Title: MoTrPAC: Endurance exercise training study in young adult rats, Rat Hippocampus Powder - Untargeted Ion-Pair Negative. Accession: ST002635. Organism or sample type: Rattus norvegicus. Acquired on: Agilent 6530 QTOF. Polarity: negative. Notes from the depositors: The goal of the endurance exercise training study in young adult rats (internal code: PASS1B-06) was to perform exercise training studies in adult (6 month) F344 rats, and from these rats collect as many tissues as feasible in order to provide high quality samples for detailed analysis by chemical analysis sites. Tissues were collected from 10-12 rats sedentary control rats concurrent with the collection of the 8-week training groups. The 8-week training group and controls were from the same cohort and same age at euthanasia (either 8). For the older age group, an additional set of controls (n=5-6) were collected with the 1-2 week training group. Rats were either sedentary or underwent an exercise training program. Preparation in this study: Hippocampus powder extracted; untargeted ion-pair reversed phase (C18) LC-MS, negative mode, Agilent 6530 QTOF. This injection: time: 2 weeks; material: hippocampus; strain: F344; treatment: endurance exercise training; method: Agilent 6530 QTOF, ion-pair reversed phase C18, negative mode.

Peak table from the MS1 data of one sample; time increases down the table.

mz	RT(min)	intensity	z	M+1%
1018.999	6.23	2.9e3	1	22
779.081	6.23	2.9e3	1	31
1012.980	6.23	2.2e3	-	-
970.887	6.23	1.9e3	-	-
850.929	6.23	1.8e3	-	-
774.935	6.23	1.6e3	-	-
654.979	6.23	1.2e3	-	-
758.969	6.24	4.3e3	1	15
921.022	6.24	3.5e3	1	22
899.039	6.24	3.2e3	1	21
660.993	6.24	2.0e3	-	-
878.928	6.24	1.8e3	-	-
153.868	6.24	1.8e3	-	-
886.036	6.24	1.8e3	1	41
137.892	6.24	1.4e3	-	-
814.853	6.24	1.3e3	-	-
915.005	6.24	1.3e3	-	-
498.941	6.24	1.2e3	-	-
1061.093	6.26	3.8e3	1	39
356.999	6.26	3.3e3	-	-
864.055	6.26	2.5e3	1	28
1181.050	6.26	1.9e3	1	50
958.972	6.26	1.9e3	-	-
976.907	6.26	1.7e3	-	-
1132.940	6.26	1.7e3	1	32
1034.968	6.26	1.4e3	1	33
259.023	6.28	6.0e3	-	-
1083.076	6.28	1.8e3	1	53
458.008	6.28	1.3e3	-	-
358.947	6.34	1.6e3	-	-
195.811	6.34	1.3e3	-	-
197.809	6.36	2.3e3	-	-
1011.030	6.48	3.3e3	-	-
307.035	6.49	1.5e3	-	-
406.318	6.52	2.3e3	-	-
419.048	6.56	3.1e3	-	-
358.948	6.56	1.7e3	-	-
389.038	6.56	1.6e3	-	-
425.065	6.56	1.4e3	-	-
519.053	6.57	6.0e3	1	23
579.073	6.57	3.2e3	1	16
525.072	6.57	2.0e3	-	-
371.036	6.57	1.8e3	-	-
201.038	6.57	1.4e3	-	-
801.064	6.57	1.3e3	-	-
541.036	6.59	2.8e3	-	-
549.063	6.59	2.2e3	1	21
489.046	6.59	1.6e3	-	-
611.028	6.59	1.3e3	-	-
89.025	6.61	5.1e3	-	-
116.929	6.61	2.4e3	-	-
483.048	6.61	1.9e3	-	-
388.957	6.61	1.2e3	-	-
343.995	6.62	1.8e3	-	-
203.084	6.62	1.5e3	-	-
958.974	6.62	1.3e3	-	-
130.944	6.62	1.2e3	-	-
485.093	6.64	1.2e3	-	-
735.030	6.66	2.0e3	-	-
319.044	6.66	1.2e3	-	-
509.086	6.66	1.2e3	-	-
550.995	6.67	2.2e3	-	-
421.070	6.67	1.7e3	-	-
259.023	6.69	6.5e3	1	13
453.019	6.69	4.2e3	-	-
713.049	6.69	2.5e3	-	-
917.002	6.69	2.5e3	1	21
491.056	6.69	2.4e3	-	-
647.015	6.69	2.4e3	-	-
471.002	6.69	2.1e3	-	-
907.041	6.69	2.0e3	-	-
938.985	6.69	1.7e3	-	-
1079.057	6.69	1.7e3	-	-
834.995	6.69	1.5e3	-	-
478.947	6.69	1.5e3	-	-
1052.947	6.69	1.5e3	1	48
1028.992	6.69	1.5e3	-	-
841.008	6.69	1.4e3	-	-
885.060	6.69	1.3e3	-	-
641.004	6.69	1.3e3	-	-
1101.033	6.69	1.2e3	-	-
991.041	6.71	5.5e3	1	27
797.045	6.71	5.1e3	1	24
1013.022	6.71	2.6e3	-	-
574.966	6.71	2.1e3	-	-
477.016	6.71	2.1e3	-	-
744.988	6.71	2.0e3	-	-
1110.996	6.71	2.0e3	-	-
1104.983	6.71	2.0e3	-	-
932.973	6.71	1.5e3	-	-
1134.969	6.71	1.4e3	-	-
380.989	6.71	1.4e3	-	-
723.008	6.71	1.4e3	-	-
1001.007	6.71	1.3e3	-	-
515.034	6.72	6.5e3	-	-
1091.003	6.72	5.0e3	1	76
819.028	6.72	4.9e3	-	-
918.991	6.72	4.4e3	1	17
897.009	6.72	4.2e3	1	18
656.974	6.72	4.1e3	-	-
